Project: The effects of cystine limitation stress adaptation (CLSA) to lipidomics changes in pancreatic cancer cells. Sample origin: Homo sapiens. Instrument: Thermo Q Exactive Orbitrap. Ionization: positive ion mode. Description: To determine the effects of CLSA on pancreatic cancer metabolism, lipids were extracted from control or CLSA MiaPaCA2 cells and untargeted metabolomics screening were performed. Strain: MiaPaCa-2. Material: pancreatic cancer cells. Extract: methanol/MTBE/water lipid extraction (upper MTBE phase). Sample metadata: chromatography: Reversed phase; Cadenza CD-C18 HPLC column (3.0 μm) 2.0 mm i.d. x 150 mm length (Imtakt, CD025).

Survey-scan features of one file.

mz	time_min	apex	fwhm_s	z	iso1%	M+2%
262.201	7.43	4.2e5	18	-	-	-
502.301	7.43	3.6e5	29	-	-	-
522.328	7.48	8.1e5	370	-	-	-
256.154	7.48	5.4e5	46	-	-	-
532.312	7.48	4.1e5	27	-	-	-
493.320	7.56	5.5e5	181	-	-	-
578.390	7.56	4.9e5	22	-	-	-
197.117	7.56	3.9e5	40	-	-	-
564.302	7.56	3.7e5	59	-	-	-
436.355	7.59	3.2e6	22	1	28	-
452.395	7.59	6.1e5	15	-	-	-
284.295	7.59	6.0e5	18	-	-	-
430.389	7.62	6.9e5	22	-	-	-
437.294	7.62	3.8e5	63	-	-	-
518.369	7.62	3.7e5	41	-	-	-
328.248	7.66	8.4e5	357	-	-	-
548.307	7.66	4.6e5	19	-	-	-
510.328	7.66	4.5e5	84	-	-	-
144.175	7.69	4.0e6	33	-	-	-
275.205	7.69	3.5e5	10	-	-	-
400.379	7.72	1.6e6	21	-	-	-
408.369	7.72	6.1e5	17	-	-	-
537.346	7.72	5.3e5	55	-	-	-
379.282	7.72	4.3e5	16	-	-	-
622.380	7.72	3.8e5	55	-	-	-
374.326	7.76	1.6e6	21	-	-	-
460.327	7.76	1.0e6	346	1	29	-
357.300	7.76	6.4e5	23	-	-	-
405.245	7.80	3.1e6	20	-	-	-
434.312	7.80	6.4e5	100	-	-	-
239.128	7.80	5.3e5	21	-	-	-
341.157	7.80	5.1e5	49	-	-	-
154.159	7.80	4.1e5	15	-	-	-
401.273	7.80	3.6e5	98	-	-	-
546.328	7.80	3.4e5	37	-	-	-
504.354	7.85	9.1e5	305	-	-	-
304.248	7.85	6.2e5	82	-	-	-
522.364	7.85	4.8e5	17	-	-	-
564.374	7.85	4.1e5	34	-	-	-
298.347	7.88	1.1e6	21	-	-	-
474.306	7.88	1.0e6	394	-	-	-
550.387	7.88	8.2e5	17	-	-	-
377.237	7.88	7.7e5	39	-	-	-
329.005	7.88	6.8e5	40	-	-	-
327.141	7.88	6.6e5	20	-	-	-
220.118	7.88	5.1e5	45	-	-	-
262.129	7.88	4.7e5	17	-	-	-
194.118	7.88	4.3e5	25	-	-	-
488.358	7.88	3.5e5	27	-	-	-
284.331	7.91	8.6e5	22	-	-	-
306.227	7.91	5.6e5	18	-	-	-
450.358	7.91	5.2e5	20	-	-	-
383.168	7.91	4.4e5	6	-	-	-
199.181	7.91	3.8e5	25	-	-	-
317.215	7.91	3.6e5	39	-	-	-
364.342	7.94	4.9e5	20	-	-	-
413.178	7.98	4.1e5	35	-	-	-
339.141	8.02	7.1e5	44	-	-	-
402.358	8.02	4.1e5	25	-	-	-
283.115	8.02	3.9e5	44	-	-	-
292.139	8.02	3.6e5	48	-	-	-
457.205	8.02	3.5e5	27	-	-	-
348.311	8.06	4.4e6	16	1	18	-
353.266	8.06	2.2e6	18	1	20	-
331.284	8.06	1.2e6	18	-	-	-
408.296	8.06	8.5e5	200	-	-	-
488.322	8.06	7.4e5	169	-	-	-
473.366	8.06	6.7e5	16	-	-	-
397.183	8.06	5.8e5	25	-	-	-
683.543	8.06	5.3e5	12	-	-	-
487.447	8.10	1.6e6	21	-	-	-
322.222	8.10	1.2e6	383	-	-	-
445.400	8.10	9.6e5	16	-	-	-
182.985	8.10	6.5e5	27	-	-	-
270.279	8.10	5.7e5	19	-	-	-
392.301	8.10	5.2e5	47	-	-	-
209.154	8.10	5.0e5	16	-	-	-
157.086	8.10	4.9e5	65	-	-	-
385.183	8.10	4.9e5	24	-	-	-
606.385	8.10	4.0e5	53	-	-	-
286.165	8.14	6.2e5	21	-	-	-
473.431	8.14	6.0e5	16	-	-	-
459.416	8.14	5.4e5	13	-	-	-
226.180	8.14	5.2e5	16	-	-	-
400.233	8.14	4.6e5	30	-	-	-
386.326	8.14	4.5e5	36	-	-	-
394.280	8.14	4.1e5	60	-	-	-
423.278	8.14	3.7e5	19	-	-	-
295.115	8.14	3.7e5	62	-	-	-
228.196	8.17	1.3e6	21	-	-	-
288.253	8.17	3.6e5	29	-	-	-
488.450	8.21	4.9e5	16	-	-	-
560.380	8.21	3.9e5	29	-	-	-
314.342	8.25	6.8e5	23	-	-	-
494.260	8.25	4.0e5	36	-	-	-
320.316	8.25	3.4e5	9	-	-	-
144.175	8.29	4.0e6	20	-	-	-
290.196	8.29	1.7e6	482	-	-	-
416.301	8.29	9.9e5	339	-	-	-
405.268	8.29	8.5e5	318	-	-	-
321.210	8.29	4.2e5	34	-	-	-
243.123	8.29	3.9e5	20	-	-	-
374.326	8.33	4.6e6	20	1	22	-
379.281	8.33	9.4e5	21	-	-	-
370.259	8.33	7.2e5	198	-	-	-
194.154	8.33	5.4e5	96	-	-	-
458.421	8.33	4.8e5	16	-	-	-
233.158	8.33	3.8e5	18	-	-	-
482.324	8.36	3.2e6	18	1	28	-
304.300	8.36	3.1e6	14	-	-	-
416.264	8.36	1.0e6	454	-	-	-
357.300	8.36	7.8e5	18	-	-	-
308.170	8.36	5.0e5	85	-	-	-
318.264	8.36	4.3e5	53	-	-	-
242.284	8.36	4.2e5	48	-	-	-
202.144	8.36	4.1e5	21	-	-	-
283.154	8.36	3.5e5	70	-	-	-
186.113	8.41	4.5e5	41	-	-	-
476.358	8.45	4.4e5	21	-	-	-
288.144	8.45	4.1e5	48	-	-	-
500.322	8.45	3.9e5	26	-	-	-
400.342	8.45	3.7e5	12	-	-	-
388.394	8.48	6.3e5	24	-	-	-
349.241	8.48	6.0e5	156	-	-	-
318.227	8.54	1.6e6	368	-	-	-
437.258	8.54	4.3e5	33	-	-	-
472.291	8.54	3.7e5	20	-	-	-
195.123	8.54	3.5e5	32	-	-	-
236.149	8.54	3.4e5	24	-	-	-
272.222	8.57	7.2e5	94	-	-	-
274.201	8.65	1.3e6	384	1	25	-
273.170	8.65	4.6e5	172	-	-	-
182.985	8.65	4.1e5	22	-	-	-
438.269	8.68	1.3e6	18	-	-	-
372.238	8.68	1.1e6	346	-	-	-
272.186	8.68	9.5e5	431	-	-	-
215.128	8.68	8.9e5	399	-	-	-
199.189	8.68	4.3e5	30	-	-	-
185.117	8.68	3.5e5	70	-	-	-
144.175	8.71	4.3e6	22	-	-	-
330.227	8.74	1.7e6	434	-	-	-
450.358	8.74	5.0e5	16	-	-	-
319.231	8.77	4.8e5	58	-	-	-
196.170	8.81	3.5e5	8	-	-	-
300.217	8.84	6.6e5	171	-	-	-
414.249	8.84	3.7e5	28	-	-	-
384.384	8.87	5.6e5	18	-	-	-
260.186	8.91	1.0e6	434	-	-	-
356.280	8.91	5.7e5	31	-	-	-
141.139	8.91	4.2e5	27	-	-	-
333.210	8.91	3.5e5	22	-	-	-
680.450	8.94	3.8e5	16	-	-	-
344.243	8.98	2.1e6	431	-	-	-
379.216	8.98	1.3e6	562	-	-	-
407.284	8.98	1.1e6	360	-	-	-
271.154	8.98	6.3e5	80	-	-	-
401.342	8.98	3.8e5	20	-	-	-
462.342	8.98	3.5e5	23	-	-	-
442.316	8.98	3.4e5	114	-	-	-
430.280	9.01	8.5e5	130	-	-	-
521.352	9.01	4.6e5	14	-	-	-
400.342	9.01	4.5e5	11	-	-	-
144.175	9.04	4.3e6	25	-	-	-
286.201	9.04	5.4e5	29	-	-	-
246.170	9.07	1.3e6	480	-	-	-
445.400	9.07	8.2e5	16	-	-	-
170.089	9.07	4.0e5	61	-	-	-
229.144	9.07	3.9e5	36	-	-	-
546.364	9.07	3.8e5	118	-	-	-
508.377	9.11	5.6e6	19	1	30	5
446.311	9.11	2.9e6	437	-	-	-
244.191	9.11	1.4e6	25	-	-	-
228.196	9.11	1.1e6	16	-	-	-
358.222	9.11	9.9e5	390	-	-	-
473.432	9.11	8.5e5	16	-	-	-
459.416	9.11	6.7e5	14	-	-	-
465.377	9.11	5.4e5	17	-	-	-
436.342	9.11	4.4e5	23	-	-	-
502.338	9.14	6.6e5	295	-	-	-
490.374	9.14	4.0e5	18	-	-	-
487.447	9.17	1.6e6	16	1	35	-
386.327	9.22	5.1e5	23	-	-	-
230.139	9.22	5.1e5	18	-	-	-
168.138	9.22	4.1e5	13	-	-	-
446.239	9.22	4.0e5	24	-	-	-
522.364	9.22	4.0e5	16	-	-	-
179.107	9.22	3.9e5	46	-	-	-
213.112	9.25	6.1e5	46	-	-	-
364.257	9.25	5.1e5	132	-	-	-
474.270	9.25	4.5e5	20	-	-	-
171.157	9.25	3.8e5	11	-	-	-
389.273	9.29	6.8e5	167	-	-	-
554.462	9.29	3.4e5	9	-	-	-
163.133	9.32	4.0e5	26	-	-	-
241.143	9.32	3.6e5	13	-	-	-
178.159	9.36	3.6e5	35	-	-	-
958.456	9.40	5.0e5	12	-	-	-
972.472	9.40	4.9e5	17	1	74	-
461.294	9.40	3.5e5	34	-	-	-
886.370	9.40	3.5e5	19	-	-	-
986.489	9.44	1.5e6	19	1	68	-
944.441	9.44	5.3e5	16	1	62	-
902.395	9.47	4.1e6	21	1	58	22
144.982	9.47	6.3e5	11	-	-	-
372.347	9.47	4.0e5	16	-	-	-
416.337	9.47	3.6e5	18	-	-	-
885.366	9.51	7.4e5	19	-	-	-
230.175	9.56	8.1e5	431	-	-	-
378.300	9.56	3.6e5	41	-	-	-
442.280	9.60	3.7e5	25	-	-	-
272.258	9.60	3.4e5	16	-	-	-
197.201	9.63	5.4e5	61	-	-	-
694.465	9.67	1.7e6	19	1	38	-
510.392	9.71	1.7e6	17	1	39	-
298.310	9.71	6.7e5	13	-	-	-
532.348	9.71	6.5e5	118	-	-	-
384.274	9.71	5.6e5	163	-	-	-
187.097	9.71	5.0e5	98	-	-	-
399.431	9.71	4.0e5	11	-	-	-
451.273	9.78	4.0e5	13	-	-	-
490.389	9.78	3.6e5	15	-	-	-
466.329	9.85	2.1e6	16	1	28	-
182.985	9.85	8.4e5	22	-	-	-
184.986	9.85	7.5e5	27	-	-	-
504.390	9.88	1.2e6	18	1	29	-
264.181	9.92	6.1e5	71	-	-	-
155.107	9.92	4.6e5	30	-	-	-
345.247	9.92	4.0e5	36	-	-	-
461.330	9.92	4.0e5	26	-	-	-
472.327	9.92	3.8e5	45	-	-	-
486.343	9.92	3.5e5	45	-	-	-
435.279	9.96	7.5e5	108	-	-	-
393.268	9.96	5.9e5	50	-	-	-
216.160	9.96	4.8e5	37	-	-	-
517.367	9.96	4.0e5	10	-	-	-
474.343	9.96	4.0e5	32	-	-	-
576.339	9.96	3.4e5	23	-	-	-
332.243	10.01	2.1e6	452	-	-	-
404.301	10.01	1.0e6	452	-	-	-
314.233	10.01	8.0e5	242	-	-	-
543.383	10.01	7.4e5	15	-	-	-
276.217	10.05	9.8e5	151	-	-	-
444.296	10.05	8.1e5	245	-	-	-
344.279	10.05	4.5e5	36	-	-	-
379.252	10.08	4.9e5	96	-	-	-
248.186	10.08	3.7e5	17	-	-	-
450.307	10.12	8.3e5	292	-	-	-
351.257	10.12	5.3e5	80	-	-	-
568.333	10.12	4.3e5	22	-	-	-
360.311	10.12	3.6e5	30	-	-	-
195.138	10.12	3.5e5	24	-	-	-
434.275	10.17	2.5e6	470	-	-	-
506.333	10.17	1.1e6	314	-	-	-
288.253	10.17	4.4e5	67	-	-	-
154.159	10.17	3.9e5	14	-	-	-
359.262	10.17	3.8e5	38	-	-	-
152.107	10.17	3.5e5	53	-	-	-
144.175	10.21	5.7e6	25	-	-	-
314.196	10.21	7.2e5	168	-	-	-
380.264	10.21	6.4e5	85	-	-	-
388.306	10.21	4.5e5	43	-	-	-
371.400	10.25	4.6e6	15	1	23	-
343.368	10.25	2.3e6	13	1	24	-
357.384	10.25	1.9e6	13	1	33	-
374.290	10.25	1.1e6	386	-	-	-
194.154	10.25	6.7e5	41	-	-	-
255.159	10.25	6.1e5	66	-	-	-
277.180	10.25	5.7e5	91	-	-	-
578.354	10.25	4.3e5	29	-	-	-
444.332	10.25	4.2e5	20	-	-	-
258.207	10.25	4.1e5	25	-	-	-
223.097	10.25	4.0e5	23	-	-	-
462.342	10.25	3.6e5	29	-	-	-
468.345	10.27	1.4e6	18	1	25	-
465.326	10.27	5.1e5	18	-	-	-
329.353	10.27	4.7e5	10	-	-	-
342.348	10.27	4.0e5	8	-	-	-
421.263	10.30	8.2e5	164	-	-	-
458.311	10.30	6.8e5	44	-	-	-
478.338	10.30	5.0e5	43	-	-	-
385.347	10.30	4.9e5	10	-	-	-
235.169	10.30	4.5e5	45	-	-	-
331.231	10.30	4.1e5	20	-	-	-
373.278	10.30	3.9e5	20	-	-	-
314.269	10.30	3.8e5	15	-	-	-
262.129	10.30	3.8e5	17	-	-	-
536.307	10.30	3.7e5	42	-	-	-
144.175	10.34	5.2e6	32	1	13	-
304.212	10.34	1.7e6	478	-	-	-
342.228	10.34	8.7e5	351	-	-	-
230.212	10.34	7.9e5	341	-	-	-
377.273	10.34	5.3e5	32	-	-	-
414.285	10.34	5.3e5	189	-	-	-
358.295	10.34	3.7e5	65	-	-	-
402.285	10.37	2.9e6	431	-	-	-
508.349	10.37	1.7e6	13	1	34	-
494.333	10.37	1.1e6	22	-	-	-
466.302	10.37	1.0e6	13	-	-	-
430.317	10.37	8.6e5	311	-	-	-
304.300	10.37	7.9e5	50	-	-	-
361.242	10.37	5.9e5	49	-	-	-
452.286	10.37	5.9e5	48	-	-	-
486.343	10.37	4.3e5	13	-	-	-
333.247	10.37	4.0e5	15	-	-	-
424.255	10.41	1.4e6	14	1	20	-
480.318	10.41	9.7e5	26	-	-	-
328.321	10.41	8.3e5	15	-	-	-
386.290	10.41	6.8e5	207	-	-	-
479.305	10.41	4.7e5	51	-	-	-
181.170	10.41	4.5e5	49	-	-	-
383.400	10.46	7.0e5	13	-	-	-
321.210	10.46	4.2e5	63	-	-	-
411.431	10.50	3.1e6	13	1	35	-
397.415	10.50	1.6e6	13	1	41	-
436.291	10.50	1.2e6	372	-	-	-
369.384	10.50	1.1e6	13	-	-	-
366.249	10.50	7.4e5	74	-	-	-
167.154	10.50	6.4e5	103	-	-	-
576.374	10.50	5.5e5	138	-	-	-
181.122	10.50	5.4e5	46	-	-	-
195.138	10.50	4.7e5	26	-	-	-
510.328	10.50	4.2e5	31	-	-	-
308.207	10.53	1.1e6	380	-	-	-
327.008	10.53	7.1e5	48	-	-	-
566.354	10.53	6.0e5	44	-	-	-
202.180	10.53	5.8e5	45	-	-	-
294.192	10.53	5.0e5	42	-	-	-
316.285	10.53	5.0e5	19	-	-	-
338.217	10.53	5.0e5	48	-	-	-
490.265	10.53	4.5e5	26	-	-	-
496.312	10.53	4.1e5	31	-	-	-
392.228	10.58	2.4e6	94	-	-	-
364.196	10.58	1.3e6	34	-	-	-
335.189	10.58	1.2e6	47	-	-	-
448.254	10.58	9.0e5	53	-	-	-
276.144	10.58	7.3e5	375	-	-	-
464.250	10.58	6.7e5	23	-	-	-
264.144	10.58	6.5e5	14	-	-	-
478.265	10.58	6.3e5	14	-	-	-
338.181	10.58	6.3e5	20	-	-	-
306.155	10.58	6.1e5	36	-	-	-
216.196	10.58	6.0e5	99	-	-	-
438.233	10.58	5.5e5	28	-	-	-
540.302	10.58	5.3e5	19	-	-	-
388.342	10.58	4.8e5	33	-	-	-
522.291	10.58	4.7e5	29	-	-	-
199.217	10.58	3.5e5	54	-	-	-
278.160	10.64	3.3e6	29	-	-	-
468.441	10.64	3.0e6	15	1	29	-
408.223	10.64	2.6e6	23	-	-	-
336.202	10.64	2.5e6	383	1	18	-
452.249	10.64	1.9e6	99	1	19	-
413.178	10.64	1.9e6	15	-	-	-
380.228	10.64	1.8e6	482	1	24	-
348.202	10.64	1.7e6	478	-	-	-
397.183	10.64	1.7e6	15	-	-	-
339.141	10.64	1.6e6	21	-	-	-
295.115	10.64	1.5e6	18	-	-	-
450.270	10.64	1.4e6	317	-	-	-
269.099	10.64	1.4e6	15	-	-	-
352.197	10.64	1.3e6	21	-	-	-
466.265	10.64	1.3e6	26	-	-	-
341.157	10.64	1.3e6	18	-	-	-
369.152	10.64	1.3e6	15	-	-	-
355.136	10.64	1.2e6	12	-	-	-
313.126	10.64	1.2e6	12	-	-	-
357.152	10.64	1.2e6	15	-	-	-
283.115	10.64	1.1e6	21	-	-	-
292.175	10.64	1.1e6	52	-	-	-
350.181	10.64	1.1e6	23	-	-	-
482.260	10.64	1.1e6	18	-	-	-
385.183	10.64	1.0e6	18	-	-	-
410.239	10.64	1.0e6	24	-	-	-
396.223	10.64	9.9e5	18	-	-	-
297.131	10.64	9.9e5	12	-	-	-
401.178	10.64	9.8e5	12	-	-	-
311.110	10.64	9.3e5	12	-	-	-
487.215	10.64	9.2e5	15	-	-	-
441.210	10.64	9.0e5	15	-	-	-
353.157	10.64	8.5e5	15	-	-	-
375.212	10.64	8.3e5	24	-	-	-
427.194	10.64	8.2e5	12	-	-	-
415.194	10.64	8.0e5	15	-	-	-
510.292	10.64	7.7e5	29	-	-	-
443.189	10.64	7.7e5	12	-	-	-
297.095	10.64	7.4e5	15	-	-	-
433.254	10.64	6.9e5	15	-	-	-
366.212	10.64	6.8e5	20	-	-	-
324.202	10.64	6.8e5	29	-	-	-
471.220	10.64	6.8e5	26	-	-	-
454.265	10.64	6.8e5	32	-	-	-
383.168	10.64	6.7e5	18	-	-	-
182.985	10.64	6.5e5	20	-	-	-
381.188	10.64	6.4e5	12	-	-	-
308.170	10.64	6.3e5	24	-	-	-
281.100	10.64	6.3e5	9	-	-	-
327.141	10.64	6.2e5	21	-	-	-
455.225	10.64	6.1e5	18	-	-	-
325.126	10.64	6.0e5	15	-	-	-
299.110	10.64	5.9e5	15	-	-	-
